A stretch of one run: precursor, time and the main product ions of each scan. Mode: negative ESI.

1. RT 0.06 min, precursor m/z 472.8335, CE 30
<pre>
102.9487:16
146.9385:100
180.8994:3
190.9284:60
</pre>

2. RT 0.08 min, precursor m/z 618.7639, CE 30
<pre>
102.9489:12
108.9018:5
146.9384:100
183.9847:5
190.9283:73
251.8925:6
266.8030:5
333.0843:5
470.4146:5
</pre>

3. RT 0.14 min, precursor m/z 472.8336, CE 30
<pre>
88.0916:3
102.9485:16
107.9227:2
146.9385:100
174.7945:2
190.9284:66
259.1558:3
303.2526:3
432.7188:2
444.6905:3
</pre>

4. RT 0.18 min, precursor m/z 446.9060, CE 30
<pre>
125.9584:4
151.8940:3
174.9560:100
180.8995:4
242.9440:6
273.3355:4
</pre>

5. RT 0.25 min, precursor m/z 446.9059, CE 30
<pre>
129.8941:3
146.9606:5
157.8646:2
158.9785:3
174.9560:100
242.9436:9
252.2090:3
</pre>

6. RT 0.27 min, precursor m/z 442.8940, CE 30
<pre>
82.8760:7
94.0581:8
95.9465:7
102.9567:100
104.9899:7
112.9851:24
170.8708:17
170.9442:13
206.2490:8
253.2756:9
408.4608:10
438.8685:8
</pre>

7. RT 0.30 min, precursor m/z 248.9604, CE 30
<pre>
92.9196:8
104.1106:4
112.9855:100
136.9097:6
142.0023:4
172.7937:4
243.7254:4
</pre>

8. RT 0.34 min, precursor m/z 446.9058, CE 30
<pre>
132.8885:2
146.9607:6
159.1293:2
174.9560:100
185.9487:3
242.9430:11
405.8341:2
</pre>

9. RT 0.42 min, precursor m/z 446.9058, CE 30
<pre>
131.1484:2
146.9610:4
174.9560:100
238.7736:2
242.9439:8
261.0909:2
287.1667:2
291.0897:2
295.9545:2
317.0433:3
375.3330:2
385.4583:2
390.0078:2
391.3680:2
</pre>

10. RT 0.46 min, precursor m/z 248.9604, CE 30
<pre>
89.0839:5
92.9197:6
112.9854:100
136.9095:4
140.0483:4
206.0329:4
</pre>

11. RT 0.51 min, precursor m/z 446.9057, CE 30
<pre>
146.9610:6
158.9786:2
174.9560:100
242.9438:8
407.1884:2
</pre>

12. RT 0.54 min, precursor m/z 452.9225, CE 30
<pre>
112.9855:100
129.0835:74
215.8735:74
268.7390:82
283.0722:77
323.2245:82
350.0608:78
368.7957:72
448.2534:77
</pre>

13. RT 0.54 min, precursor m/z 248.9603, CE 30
<pre>
114.9491:54
115.0396:77
125.8730:36
151.0398:100
</pre>

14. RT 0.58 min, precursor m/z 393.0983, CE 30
<pre>
78.9188:4
78.9589:100
96.9694:22
126.9048:4
151.0401:5
223.0015:4
241.0119:37
</pre>

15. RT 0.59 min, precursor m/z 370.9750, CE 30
<pre>
126.9050:100
</pre>

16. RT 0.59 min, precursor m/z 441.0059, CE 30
<pre>
126.9049:100
</pre>

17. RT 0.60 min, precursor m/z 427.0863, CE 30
<pre>
112.9849:100
</pre>

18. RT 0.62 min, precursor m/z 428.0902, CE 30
<pre>
112.9854:100
113.9888:14
</pre>

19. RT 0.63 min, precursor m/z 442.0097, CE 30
<pre>
126.9049:17
128.0352:100
145.0616:2
</pre>

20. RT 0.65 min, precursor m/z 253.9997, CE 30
<pre>
89.0242:3
93.0344:6
104.0351:3
118.0508:3
119.0501:8
125.0720:2
163.0400:31
180.0665:100
</pre>

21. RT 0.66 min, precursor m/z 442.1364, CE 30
<pre>
126.9049:9
128.0352:100
</pre>

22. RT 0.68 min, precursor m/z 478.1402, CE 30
<pre>
100.0403:7
147.0450:17
164.0386:68
164.0716:100
</pre>

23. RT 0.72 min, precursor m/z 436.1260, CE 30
<pre>
78.9589:2
122.0245:100
184.0021:2
</pre>

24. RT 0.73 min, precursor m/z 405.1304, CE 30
<pre>
78.9588:9
89.0243:100
90.0276:16
91.0285:21
96.9694:3
118.0508:3
130.0873:3
</pre>

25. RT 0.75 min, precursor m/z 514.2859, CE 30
<pre>
200.0928:2
200.1287:1
514.2843:100
</pre>

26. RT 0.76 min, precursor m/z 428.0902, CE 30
<pre>
78.0128:4
85.0901:3
89.0243:4
100.0041:3
112.9854:100
113.9889:11
114.0560:14
130.0294:3
154.0621:9
158.9013:3
184.0487:4
215.0832:6
218.1060:4
291.3244:3
335.8882:3
344.2160:15
</pre>

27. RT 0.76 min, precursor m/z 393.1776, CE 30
<pre>
78.9589:100
89.0240:2
96.9695:30
148.8276:2
148.8384:2
185.1180:3
229.1557:2
241.0119:7
</pre>

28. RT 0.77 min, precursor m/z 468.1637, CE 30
<pre>
93.0456:2
136.0515:2
137.0355:4
154.0621:100
</pre>

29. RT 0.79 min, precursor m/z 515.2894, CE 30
<pre>
78.9587:1
112.9853:1
119.0359:1
132.9108:1
142.0054:1
164.0723:1
167.0345:1
180.0668:1
180.9780:1
187.1089:1
200.1292:2
201.1129:3
271.7510:1
345.2273:1
347.2431:2
357.9554:1
515.2876:100
</pre>

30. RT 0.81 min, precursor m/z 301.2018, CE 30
<pre>
97.0658:2
99.0814:2
129.0920:3
139.1127:3
143.0713:5
182.0371:2
183.1026:6
201.1133:3
211.0400:41
224.0479:16
225.0556:4
239.0713:4
241.0506:33
242.0585:36
255.0664:8
269.0456:100
281.0456:4
283.0612:25
301.2018:12
</pre>

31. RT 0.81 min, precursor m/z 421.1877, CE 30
<pre>
75.9522:2
78.9588:6
84.1099:3
89.0241:6
105.0192:4
145.0621:3
154.0620:25
167.8017:2
175.0964:3
212.0821:5
218.0238:3
219.1169:2
241.1801:3
243.0887:62
254.0934:4
255.0887:100
272.1046:3
285.1000:3
313.1311:3
332.1255:8
372.3325:3
</pre>

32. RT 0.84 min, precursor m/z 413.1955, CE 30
<pre>
139.1126:2
171.1025:11
211.1340:8
229.1444:8
329.2332:100
</pre>

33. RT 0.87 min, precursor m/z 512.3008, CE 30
<pre>
171.1023:3
229.1442:3
329.2332:100
512.2991:2
</pre>

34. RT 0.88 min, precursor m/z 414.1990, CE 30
<pre>
84.0088:7
171.1025:7
172.1058:5
211.1336:3
212.1371:5
229.1445:3
230.1479:4
294.2152:2
329.2327:12
330.2366:100
370.2607:2
</pre>

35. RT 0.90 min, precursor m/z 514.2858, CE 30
<pre>
100.9334:13
112.9685:2
145.0618:3
146.0457:10
148.8211:2
158.9750:5
200.1288:3
238.0699:2
329.2331:6
330.2367:6
331.2496:54
409.0570:3
514.2843:100
</pre>

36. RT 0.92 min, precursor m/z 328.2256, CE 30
<pre>
125.0971:6
127.1125:5
129.0920:13
130.0955:11
137.0971:16
138.1003:14
155.1077:19
156.1110:17
171.1025:41
172.1059:38
185.1182:23
186.1215:23
196.1061:6
197.1183:27
198.1216:34
200.1373:7
201.1136:11
202.1165:22
209.1183:33
210.1216:63
212.1375:6
214.1167:5
228.1321:6
240.1689:6
248.2101:7
292.1998:31
310.2102:27
328.2211:100
</pre>

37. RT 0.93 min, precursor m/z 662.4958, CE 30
<pre>
171.1029:2
329.2099:2
329.2333:100
330.2367:97
331.2495:81
332.2527:79
</pre>

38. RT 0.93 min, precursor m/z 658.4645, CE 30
<pre>
102.0754:3
154.0616:10
155.1072:4
156.1113:4
171.1026:20
172.1057:4
185.1178:4
197.1174:4
209.1175:13
210.1213:7
227.1287:5
250.1772:3
260.8606:4
291.1972:4
292.1994:5
309.2073:7
310.2105:8
327.2178:57
328.2210:54
329.2332:100
330.2367:98
331.0081:3
331.2483:5
332.2511:7
419.7154:4
461.9868:3
475.2901:4
489.3480:3
</pre>

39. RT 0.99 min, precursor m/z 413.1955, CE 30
<pre>
171.1026:6
199.1337:2
201.1128:3
211.1336:4
311.2228:3
329.2333:100
</pre>

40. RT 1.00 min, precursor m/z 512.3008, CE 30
<pre>
98.9388:2
100.9335:13
158.9753:8
315.2536:8
329.2332:100
</pre>

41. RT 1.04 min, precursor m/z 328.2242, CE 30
<pre>
126.1002:7
129.0920:20
130.0952:9
137.0970:9
138.1000:7
155.1075:13
156.1109:12
171.1024:43
172.1059:39
185.1181:19
186.1216:19
197.1184:27
198.1217:46
199.1340:16
200.1373:15
201.1132:37
202.1167:37
209.1184:16
210.1217:25
213.1131:7
214.1167:12
216.1324:11
227.1283:13
228.1320:24
248.2108:9
292.2001:39
310.2104:24
328.2211:100
</pre>

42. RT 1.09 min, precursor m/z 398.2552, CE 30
<pre>
94.9016:11
124.0679:10
127.0987:15
179.1915:11
223.0947:12
234.1184:14
314.2420:18
316.1966:17
330.2370:100
352.2197:44
</pre>

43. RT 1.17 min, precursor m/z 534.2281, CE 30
<pre>
76.0852:3
76.9378:4
82.0289:4
100.9335:100
158.9754:48
223.1275:4
227.9305:4
</pre>

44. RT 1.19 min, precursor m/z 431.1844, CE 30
<pre>
96.9696:13
137.0238:12
177.0768:14
228.1626:9
277.1813:10
293.2120:15
311.2229:80
311.9503:9
355.1682:39
385.1794:40
395.2442:100
</pre>

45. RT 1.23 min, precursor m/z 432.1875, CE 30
<pre>
112.9853:72
215.7628:56
273.0806:59
312.2264:90
356.1710:76
382.2302:60
386.1833:68
396.2472:100
</pre>

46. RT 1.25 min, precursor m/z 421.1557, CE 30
<pre>
76.9911:33
127.0508:100
145.0615:54
320.7690:31
385.0211:32
</pre>

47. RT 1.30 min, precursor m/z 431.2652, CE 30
<pre>
96.9693:24
128.9106:12
297.1522:14
311.2228:50
355.1674:100
385.1784:71
395.2447:27
</pre>

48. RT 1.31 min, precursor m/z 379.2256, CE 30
<pre>
78.9589:54
113.0966:4
129.0916:4
135.9197:3
139.1126:13
171.1024:25
174.9561:14
181.1233:3
185.1175:5
193.0845:7
193.1235:4
197.1183:7
199.1333:4
201.1132:3
207.1001:5
211.1339:14
219.0994:4
233.1156:23
249.9004:3
251.8228:3
275.2025:3
277.7446:3
293.2122:41
294.9482:3
311.2228:100
315.1958:3
333.2050:13
344.2552:3
</pre>

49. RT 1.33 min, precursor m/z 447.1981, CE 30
<pre>
78.9589:11
112.9854:75
148.8090:13
148.8180:22
148.8277:40
148.8383:38
148.8469:18
148.8575:14
148.8665:13
174.9559:27
233.1160:14
292.7412:11
293.2123:13
311.2229:100
338.0566:10
379.2106:16
422.9538:9
</pre>

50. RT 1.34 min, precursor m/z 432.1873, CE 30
<pre>
76.0212:30
96.0088:32
115.8404:27
174.9515:34
238.9051:32
258.9814:28
279.1705:29
281.8241:29
297.1517:27
313.2386:100
326.6529:29
381.8336:33
410.8952:33
</pre>

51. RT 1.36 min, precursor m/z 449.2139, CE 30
<pre>
78.0838:2
96.9596:3
112.9855:42
122.8624:2
129.0918:10
138.8255:2
168.9857:2
183.1394:3
201.1130:3
223.0948:19
223.1319:3
288.0590:3
297.1528:8
299.1991:6
313.2386:100
317.2090:14
335.2206:47
381.2253:4
384.3643:2
</pre>

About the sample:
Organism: Helicoverpa armigera
Mass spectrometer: Thermo Fusion Tribrid Orbitrap
Treatment: artificial diet (control)
Method: negative mode
Material: whole larvae
Time: late response (48 h)
Medium: artificial diet
This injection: sample source: Late
Title: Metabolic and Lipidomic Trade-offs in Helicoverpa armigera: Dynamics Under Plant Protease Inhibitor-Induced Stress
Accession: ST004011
